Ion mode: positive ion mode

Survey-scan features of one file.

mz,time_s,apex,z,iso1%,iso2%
271.916,73,3.0e3,-,-,-
325.919,73,3.2e3,-,-,-
272.933,74,4.1e3,-,-,-
357.079,74,3.6e3,-,-,-
239.969,74,4.5e3,1,21,-
236.989,74,3.5e3,-,-,-
239.966,75,4.4e3,1,21,-
216.089,75,2.6e3,-,-,-
290.086,75,8.3e3,-,-,-
136.062,76,1.4e4,-,-,-
218.974,76,2.7e3,-,-,-
271.920,76,2.6e3,-,-,-
231.907,77,4.3e3,-,-,-
348.069,77,9.8e3,1,9,-
218.977,77,2.8e3,-,-,-
254.997,77,4.4e3,-,-,-
139.987,77,4.3e3,-,-,-
218.148,78,1.1e4,-,-,-
272.933,78,4.0e3,-,-,-
282.903,78,2.9e3,-,-,-
173.000,79,4.0e3,-,-,-
271.916,79,2.9e3,-,-,-
231.910,80,4.2e3,-,-,-
158.961,80,6.1e3,-,-,-
254.997,81,4.3e3,-,-,-
216.086,81,2.9e3,-,-,-
279.096,82,5.1e3,-,-,-
241.999,83,2.7e3,-,-,-
236.073,83,2.3e4,-,-,-
263.928,83,3.2e3,-,-,-
274.965,84,4.9e3,-,-,-
130.017,84,4.5e3,-,-,-
282.903,86,2.9e3,-,-,-
257.975,86,1.3e4,-,-,-
231.910,87,4.6e3,-,-,-
254.997,87,4.2e3,-,-,-
239.966,88,4.3e3,-,-,-
322.055,88,3.3e3,-,-,-
284.099,88,2.8e3,-,-,-
306.081,89,7.8e3,-,-,-
229.155,89,5.4e3,-,-,-
152.056,89,1.5e4,-,-,-
159.027,89,7.0e3,-,-,-
309.043,89,4.1e3,-,-,-
258.130,89,3.1e3,-,-,-
353.040,89,7.9e3,1,16,10
559.150,89,7.2e3,1,23,-
220.999,90,6.0e3,-,-,-
412.077,90,3.0e3,1,26,-
371.052,90,2.6e3,-,-,-
429.066,90,2.6e3,1,19,-
492.848,91,1.8e4,-,-,-
141.001,91,1.7e4,-,-,-
77.040,91,1.4e4,-,-,-
198.941,91,1.4e4,-,-,-
88.023,91,1.0e4,-,-,-
231.910,91,8.3e3,-,-,-
100.112,91,7.7e3,-,-,-
220.875,91,7.5e3,-,-,-
491.827,91,5.9e3,-,-,-
458.860,91,4.1e3,-,-,-
358.929,91,4.0e3,-,-,-
86.963,91,3.5e3,-,-,-
428.001,91,3.3e3,-,-,-
216.951,91,3.1e3,-,-,-
101.950,91,3.0e3,-,-,-
361.868,91,2.7e3,-,-,-
239.969,92,4.3e3,-,-,-
307.907,92,2.9e3,-,-,-
195.959,92,4.6e3,-,-,-
279.910,93,3.0e3,-,-,-
220.169,93,2.7e3,-,-,-
220.166,94,2.6e3,-,-,-
231.907,94,5.2e3,-,-,-
239.966,94,4.2e3,-,-,-
220.023,96,1.3e4,-,-,-
279.092,97,6.2e3,1,20,-
216.086,98,2.8e3,-,-,-
357.078,100,3.9e3,-,-,-
199.189,101,2.7e3,-,-,-
236.070,101,2.1e4,-,-,-
185.559,101,4.3e3,-,-,-
308.955,102,3.8e3,-,-,-
258.979,102,3.1e3,-,-,-
241.999,102,2.7e3,-,-,-
290.944,102,1.5e4,-,-,-
289.926,102,6.9e3,-,-,-
236.073,103,2.2e4,-,-,-
145.001,103,5.9e3,-,-,-
144.121,103,3.3e3,-,-,-
263.928,103,3.2e3,-,-,-
190.004,103,2.8e3,-,-,-
220.023,103,1.4e4,-,-,-
118.123,104,1.1e4,1,8,-
254.997,104,5.2e3,-,-,-
146.029,104,3.1e3,-,-,-
257.979,104,1.6e4,-,-,-
187.057,104,1.6e4,-,-,-
274.965,104,5.3e3,-,-,-
275.987,104,3.1e3,-,-,-
220.166,104,2.6e3,1,18,-
162.008,104,6.0e3,-,-,-
108.537,104,5.6e3,-,-,-
79.018,105,1.3e4,-,-,-
338.949,105,3.9e3,-,-,-
147.989,105,3.4e3,-,-,-
160.987,105,1.8e4,-,-,-
204.045,105,5.0e3,1,21,12
291.964,105,4.1e3,-,-,-
134.118,106,2.0e4,1,7,-
188.058,106,3.0e3,-,-,-
334.027,106,2.9e3,-,-,-
275.077,107,6.7e3,-,-,-
293.074,107,4.9e3,1,16,-
375.115,107,4.6e3,1,14,-
250.080,107,4.5e3,-,-,-
291.048,107,4.3e3,-,-,-
282.907,107,2.9e3,-,-,-
137.046,107,8.3e3,-,-,-
920.273,108,5.3e3,2,70,-
350.660,108,3.9e3,-,-,-
439.181,108,2.7e3,1,22,-
239.966,109,5.3e3,1,22,-
274.965,109,5.0e3,-,-,-
412.256,109,2.8e3,-,-,-
297.110,110,2.9e3,-,-,-
272.936,110,4.8e3,-,-,-
246.206,110,3.6e3,-,-,-
209.091,110,5.0e3,-,-,-
146.060,110,4.8e3,-,-,-
167.013,111,1.1e4,-,-,-
192.066,111,8.9e3,-,-,-
279.096,111,6.0e3,-,-,-
184.004,111,4.7e3,-,-,-
271.916,111,2.9e3,-,-,-
456.170,111,5.3e3,1,15,-
434.190,112,2.0e4,1,19,10
351.165,112,4.4e3,2,32,-
338.049,112,3.4e3,-,-,-
334.521,112,2.8e3,-,-,-
346.034,112,1.3e4,2,22,-
136.062,112,1.2e4,-,-,-
327.060,112,1.1e4,2,23,-
542.067,112,1.1e4,1,14,-
355.037,112,1.0e4,-,-,-
653.112,112,8.1e3,-,-,-
630.085,112,8.1e3,1,24,-
112.050,112,7.1e3,-,-,-
668.031,112,4.3e3,-,-,-
268.103,112,3.9e3,1,16,-
388.007,112,3.7e3,-,-,-
278.071,112,3.6e3,2,30,-
397.015,112,2.9e3,2,29,-
691.058,112,2.7e3,-,-,-
375.549,112,2.6e3,-,-,-
413.202,113,4.0e3,-,-,-
153.041,113,1.4e4,-,-,-
152.056,113,1.0e4,-,-,-
354.030,113,6.3e3,-,-,-
669.106,113,5.8e3,-,-,-
247.167,113,3.7e3,1,19,-
124.087,113,3.2e3,-,-,-
550.118,113,3.0e3,-,-,-
307.066,113,7.6e3,1,13,-
479.580,113,6.9e3,2,40,-
252.110,113,3.2e3,-,-,-
738.371,114,6.5e3,1,30,-
310.176,114,4.7e3,-,-,-
498.554,114,4.2e3,2,45,-
358.702,114,3.9e3,2,39,-
493.295,114,2.7e3,-,-,-
486.285,114,2.9e3,2,46,-
245.061,114,8.1e3,1,12,-
716.390,114,6.7e3,-,-,-
279.092,114,6.4e3,-,-,-
572.138,114,2.0e4,-,-,-
267.029,114,1.9e4,-,-,-
91.054,114,1.9e4,1,7,-
333.991,114,1.6e4,1,11,-
204.034,114,1.4e4,-,-,-
131.049,114,1.3e4,-,-,-
302.002,114,1.2e4,-,-,-
234.059,114,1.0e4,1,24,-
188.067,114,9.9e3,-,-,-
534.193,114,7.7e3,1,29,-
388.086,114,6.4e3,2,40,-
120.870,114,6.3e3,-,-,-
233.552,114,5.6e3,-,-,-
117.057,114,4.8e3,-,-,-
467.079,114,4.4e3,-,-,-
210.050,114,4.1e3,-,-,-
380.098,114,3.4e3,-,-,-
174.016,114,3.3e3,-,-,-
385.085,114,3.2e3,-,-,-
564.152,114,2.7e3,2,82,-
336.024,114,2.6e3,-,-,-
470.624,114,2.6e3,-,-,-
102.047,115,2.0e4,-,-,-
119.073,115,1.5e4,-,-,-
453.063,115,1.1e4,1,18,-
